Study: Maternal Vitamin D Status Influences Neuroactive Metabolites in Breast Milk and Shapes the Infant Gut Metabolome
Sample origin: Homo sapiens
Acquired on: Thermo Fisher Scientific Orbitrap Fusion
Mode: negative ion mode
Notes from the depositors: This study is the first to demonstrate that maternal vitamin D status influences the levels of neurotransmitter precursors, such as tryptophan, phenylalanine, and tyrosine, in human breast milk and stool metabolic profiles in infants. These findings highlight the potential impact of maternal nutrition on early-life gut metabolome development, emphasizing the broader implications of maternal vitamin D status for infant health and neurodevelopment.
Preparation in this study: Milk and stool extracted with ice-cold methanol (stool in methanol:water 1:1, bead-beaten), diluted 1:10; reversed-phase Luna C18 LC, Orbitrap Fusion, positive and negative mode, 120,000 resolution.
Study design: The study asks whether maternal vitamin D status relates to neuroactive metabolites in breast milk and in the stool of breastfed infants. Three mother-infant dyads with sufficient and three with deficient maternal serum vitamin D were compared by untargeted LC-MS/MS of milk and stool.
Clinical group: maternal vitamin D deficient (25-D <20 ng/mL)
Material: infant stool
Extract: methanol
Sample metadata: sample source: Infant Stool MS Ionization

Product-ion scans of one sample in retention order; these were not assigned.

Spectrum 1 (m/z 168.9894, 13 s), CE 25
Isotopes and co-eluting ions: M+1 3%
mz,RA
51.8534,0.030
54.7344,0.039
54.9327,0.035
55.3229,0.031
61.6651,0.033
72.7404,0.036
78.7976,0.036
81.3544,0.030
144.4630,0.034
144.5327,0.032
168.9893,1.000

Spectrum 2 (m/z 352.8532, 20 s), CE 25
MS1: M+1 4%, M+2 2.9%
mz,RA
202.0788,1.000
202.1012,0.101

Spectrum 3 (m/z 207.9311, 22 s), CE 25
mz,RA
101.9407,0.049
202.0504,0.065
202.0788,1.000
202.1010,0.097
202.1074,0.048

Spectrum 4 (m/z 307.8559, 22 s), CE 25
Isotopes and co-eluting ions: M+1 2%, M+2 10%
mz,RA
101.9407,0.048
145.9307,0.071
173.8707,0.104
189.8656,0.059
202.0498,0.084
202.0788,1.000
202.1014,0.099
217.8607,0.186

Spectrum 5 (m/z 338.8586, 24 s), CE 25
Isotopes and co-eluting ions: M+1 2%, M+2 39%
mz,RA
102.9485,0.090
146.9385,0.124
190.9283,0.061
202.0505,0.074
202.0788,1.000
202.1011,0.102

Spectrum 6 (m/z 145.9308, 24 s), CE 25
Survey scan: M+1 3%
mz,RA
55.0738,0.584
57.0511,0.767
83.0499,1.000
101.0606,0.776
117.9679,0.712

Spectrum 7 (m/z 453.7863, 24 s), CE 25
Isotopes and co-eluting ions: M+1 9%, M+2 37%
mz,RA
202.0788,1.000
202.1010,0.098
202.1075,0.041
217.8606,0.041

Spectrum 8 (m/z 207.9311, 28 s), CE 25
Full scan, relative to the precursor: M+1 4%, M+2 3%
mz,RA
101.9406,0.063
202.0504,0.075
202.0788,1.000
202.1011,0.100

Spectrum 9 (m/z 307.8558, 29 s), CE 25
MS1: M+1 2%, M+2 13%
mz,RA
101.9406,0.043
145.9307,0.053
173.8707,0.067
189.8658,0.064
202.0444,0.068
202.0499,0.062
202.0788,1.000
202.1011,0.108
202.1073,0.044
217.8607,0.160
235.8714,0.061

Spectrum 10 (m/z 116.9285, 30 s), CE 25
mz,RA
73.0291,0.312
99.0082,0.022
99.9255,0.462
116.9282,1.000

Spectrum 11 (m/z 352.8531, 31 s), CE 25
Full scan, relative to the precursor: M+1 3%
mz,RA
146.9387,0.046
202.0442,0.044
202.0788,1.000
202.1012,0.120
202.1073,0.040

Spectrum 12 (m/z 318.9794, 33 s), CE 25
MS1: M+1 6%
mz,RA
118.9923,0.173
168.9893,0.385
202.0499,0.083
202.0788,1.000
202.1013,0.095
318.9799,0.274

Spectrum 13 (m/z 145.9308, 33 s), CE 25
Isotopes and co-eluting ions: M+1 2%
mz,RA
52.4161,0.758
60.6699,0.973
61.4117,0.734
63.8078,0.870
70.7837,0.876
82.8525,0.868
83.0498,0.883
101.0605,1.000

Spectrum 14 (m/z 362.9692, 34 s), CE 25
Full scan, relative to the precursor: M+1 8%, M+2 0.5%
mz,RA
118.9923,0.045
168.9893,0.168
202.0499,0.063
202.0788,1.000
202.1011,0.095
202.1074,0.043
318.9799,0.145

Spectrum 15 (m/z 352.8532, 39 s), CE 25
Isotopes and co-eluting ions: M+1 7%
mz,RA
102.9485,0.049
146.9385,0.056
202.0788,1.000
202.1009,0.085

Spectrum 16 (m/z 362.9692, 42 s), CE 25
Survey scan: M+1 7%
mz,RA
118.9924,0.044
168.9893,0.158
202.0788,1.000
202.1010,0.100
318.9799,0.171

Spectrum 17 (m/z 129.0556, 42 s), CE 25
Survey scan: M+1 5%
mz,RA
51.8750,0.378
60.7679,0.414
64.9002,0.318
67.2926,0.398
74.6334,0.332
81.4597,0.321
110.0964,0.377
114.8030,0.357
129.0556,1.000

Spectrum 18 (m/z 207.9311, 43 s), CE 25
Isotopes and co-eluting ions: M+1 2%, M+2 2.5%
mz,RA
101.9406,0.081
145.9305,0.051
202.0446,0.055
202.0497,0.069
202.0788,1.000
202.1011,0.106

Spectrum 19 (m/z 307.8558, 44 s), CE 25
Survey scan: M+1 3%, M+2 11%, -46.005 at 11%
mz,RA
145.9306,0.050
173.8708,0.083
189.8656,0.091
202.0436,0.068
202.0788,1.000
202.1012,0.094
202.1076,0.060
217.8607,0.195
235.8715,0.095

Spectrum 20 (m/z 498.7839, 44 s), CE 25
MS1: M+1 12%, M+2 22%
mz,RA
146.9386,0.041
202.0499,0.105
202.0788,1.000
202.1010,0.096

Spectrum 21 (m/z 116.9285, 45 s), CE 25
mz,RA
73.0291,0.184
99.9255,0.467
116.9282,1.000

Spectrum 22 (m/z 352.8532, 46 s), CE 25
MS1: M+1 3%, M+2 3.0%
mz,RA
102.9484,0.048
146.9385,0.068
174.8786,0.050
202.0499,0.095
202.0788,1.000
202.1011,0.099

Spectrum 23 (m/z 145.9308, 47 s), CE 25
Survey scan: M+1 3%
mz,RA
60.0814,0.644
83.0500,0.760
87.0086,0.668
101.0606,1.000

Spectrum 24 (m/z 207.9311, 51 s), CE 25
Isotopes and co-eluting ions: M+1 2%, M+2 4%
mz,RA
101.9406,0.060
145.9307,0.053
202.0788,1.000
202.1011,0.103
202.1075,0.046

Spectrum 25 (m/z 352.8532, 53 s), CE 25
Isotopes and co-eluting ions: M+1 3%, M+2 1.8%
mz,RA
102.9485,0.077
146.9385,0.090
174.8785,0.068
202.0788,1.000
202.1009,0.085
202.1075,0.042
218.8688,0.048

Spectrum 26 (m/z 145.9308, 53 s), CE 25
mz,RA
60.3311,0.596
70.5649,0.698
80.0112,0.661
81.5663,0.604
83.0498,0.706
84.5985,0.591
87.7555,0.625
99.7592,0.605
101.0603,1.000

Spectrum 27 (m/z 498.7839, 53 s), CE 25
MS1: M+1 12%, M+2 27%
mz,RA
146.9384,0.062
202.0500,0.097
202.0788,1.000
202.1011,0.101

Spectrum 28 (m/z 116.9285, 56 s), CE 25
mz,RA
73.0291,0.103
99.9255,0.472
116.9282,1.000

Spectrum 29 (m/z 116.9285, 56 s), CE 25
mz,RA
73.0291,0.150
99.9255,0.508
100.9256,0.084
116.9282,1.000

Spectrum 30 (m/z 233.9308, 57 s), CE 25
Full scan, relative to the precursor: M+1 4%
mz,RA
99.9454,0.049
143.9353,0.056
202.0788,1.000
202.1011,0.093
202.1075,0.055

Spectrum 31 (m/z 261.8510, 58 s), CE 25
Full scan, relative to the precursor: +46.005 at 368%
mz,RA
99.9255,0.042
173.8712,0.082
191.8820,0.046
202.0502,0.069
202.0788,1.000
202.1013,0.096

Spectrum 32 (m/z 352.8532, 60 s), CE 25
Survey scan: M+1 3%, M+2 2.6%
mz,RA
102.9485,0.088
146.9386,0.110
174.8786,0.078
202.0499,0.083
202.0788,1.000
202.1010,0.102
218.8684,0.075

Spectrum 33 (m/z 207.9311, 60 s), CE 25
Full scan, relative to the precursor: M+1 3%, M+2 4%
mz,RA
101.9407,0.103
117.9356,0.047
145.9306,0.070
202.0441,0.062
202.0788,1.000
202.1010,0.099

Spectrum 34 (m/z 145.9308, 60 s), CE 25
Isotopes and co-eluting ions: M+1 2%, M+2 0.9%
mz,RA
83.0500,1.000
83.8056,0.655
101.0606,0.840
102.5936,0.590
130.4841,0.578

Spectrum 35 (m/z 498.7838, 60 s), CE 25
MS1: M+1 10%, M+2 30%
mz,RA
146.9385,0.058
190.9287,0.044
202.0499,0.092
202.0788,1.000
202.1011,0.108

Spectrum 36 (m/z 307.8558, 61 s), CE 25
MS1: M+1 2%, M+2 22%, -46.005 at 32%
mz,RA
145.9304,0.046
173.8707,0.075
189.8656,0.071
202.0447,0.041
202.0500,0.075
202.0788,1.000
202.1013,0.113
217.8608,0.157
235.8715,0.068
263.8664,0.043

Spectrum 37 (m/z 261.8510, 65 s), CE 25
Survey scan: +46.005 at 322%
mz,RA
99.9254,0.064
173.8710,0.058
191.8820,0.056
202.0504,0.075
202.0788,1.000
202.1009,0.088

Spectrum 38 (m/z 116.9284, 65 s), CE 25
mz,RA
73.0291,0.123
99.9255,0.545
116.9282,1.000

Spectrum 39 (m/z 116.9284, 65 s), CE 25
mz,RA
73.0291,0.098
99.9255,0.444
100.9256,0.084
116.9282,1.000

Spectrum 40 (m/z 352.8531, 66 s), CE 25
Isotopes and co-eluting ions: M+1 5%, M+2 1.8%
mz,RA
102.9484,0.076
146.9385,0.115
174.8785,0.050
202.0437,0.057
202.0788,1.000
202.1010,0.101
202.1075,0.045
218.8687,0.062

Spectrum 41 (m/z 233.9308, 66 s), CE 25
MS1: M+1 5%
mz,RA
99.9453,0.055
143.9353,0.061
202.0444,0.052
202.0788,1.000
202.1012,0.107

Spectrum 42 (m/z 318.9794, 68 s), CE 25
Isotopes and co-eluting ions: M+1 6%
mz,RA
118.9924,0.194
168.9893,0.481
202.0788,1.000
202.0959,0.142
202.1008,0.108
202.1075,0.059
318.9798,0.337

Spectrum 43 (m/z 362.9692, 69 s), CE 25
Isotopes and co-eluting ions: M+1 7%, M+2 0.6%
mz,RA
168.9893,0.129
202.0443,0.040
202.0500,0.051
202.0788,1.000
202.1011,0.101
202.1074,0.054
318.9800,0.095

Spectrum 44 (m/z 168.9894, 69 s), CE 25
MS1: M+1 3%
mz,RA
65.9845,0.031
72.9405,0.029
80.0384,0.030
80.9360,0.031
81.0721,0.032
88.1071,0.027
89.0338,0.034
107.8880,0.031
168.9893,1.000

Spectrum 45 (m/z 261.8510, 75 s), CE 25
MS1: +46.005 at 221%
mz,RA
99.9255,0.093
173.8712,0.083
191.8817,0.056
202.0447,0.049
202.0788,1.000
202.1010,0.098
202.1074,0.051

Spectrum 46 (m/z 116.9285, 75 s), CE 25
mz,RA
73.0291,0.094
99.9255,0.480
116.9282,1.000

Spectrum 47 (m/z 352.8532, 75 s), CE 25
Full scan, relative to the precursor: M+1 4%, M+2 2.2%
mz,RA
102.9485,0.093
146.9384,0.116
174.8786,0.060
190.9285,0.049
202.0788,1.000
202.1012,0.086
202.1078,0.052
218.8685,0.077

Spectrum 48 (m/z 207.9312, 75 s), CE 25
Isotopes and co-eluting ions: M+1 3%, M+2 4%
mz,RA
101.9406,0.119
117.9355,0.052
145.9306,0.081
202.0788,1.000
202.1012,0.077
202.1073,0.062

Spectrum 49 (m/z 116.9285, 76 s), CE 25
mz,RA
73.0291,0.125
99.9255,0.420
100.9256,0.074
116.9282,1.000

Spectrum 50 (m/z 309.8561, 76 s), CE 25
mz,RA
202.0504,0.072
202.0788,1.000
202.1011,0.107

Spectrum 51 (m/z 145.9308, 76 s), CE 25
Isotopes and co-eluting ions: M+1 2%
mz,RA
66.9503,0.396
80.9954,0.442
83.0498,0.690
101.0606,1.000

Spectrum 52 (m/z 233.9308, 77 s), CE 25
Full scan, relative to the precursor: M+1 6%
mz,RA
99.9453,0.052
143.9353,0.048
160.9178,0.045
202.0504,0.075
202.0788,1.000
202.1010,0.109

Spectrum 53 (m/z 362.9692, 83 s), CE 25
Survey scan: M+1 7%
mz,RA
118.9923,0.045
168.9893,0.180
202.0499,0.091
202.0788,1.000
202.1013,0.106
318.9801,0.120

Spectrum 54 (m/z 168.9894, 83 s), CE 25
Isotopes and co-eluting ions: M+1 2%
mz,RA
93.0584,0.036
104.0850,0.037
117.1293,0.036
168.9893,1.000

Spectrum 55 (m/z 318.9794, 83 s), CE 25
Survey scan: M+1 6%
mz,RA
118.9923,0.193
168.9893,0.542
202.0788,1.000
202.1012,0.120
202.1072,0.043
318.9798,0.433

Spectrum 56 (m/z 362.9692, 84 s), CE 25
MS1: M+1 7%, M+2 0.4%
mz,RA
168.9893,0.134
202.0501,0.080
202.0788,1.000
202.1012,0.106
318.9802,0.094

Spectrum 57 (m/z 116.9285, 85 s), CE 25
mz,RA
73.0291,0.110
99.9255,0.494
100.9256,0.115
116.9282,1.000

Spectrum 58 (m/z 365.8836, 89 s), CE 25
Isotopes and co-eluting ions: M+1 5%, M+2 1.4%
mz,RA
145.9306,0.135
146.9610,0.068
174.9560,0.251
202.0499,0.062
202.0788,1.000
202.1012,0.095
235.9262,0.098

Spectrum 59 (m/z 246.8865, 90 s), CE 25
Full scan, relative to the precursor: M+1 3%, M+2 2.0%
mz,RA
116.9282,0.298
172.8860,0.068
200.8809,0.110
202.0444,0.058
202.0498,0.060
202.0788,1.000
202.1012,0.110
202.1073,0.057

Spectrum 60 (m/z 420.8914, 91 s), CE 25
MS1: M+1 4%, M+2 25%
mz,RA
174.9560,0.127
202.0500,0.077
202.0788,1.000
202.1012,0.102
304.9146,0.053
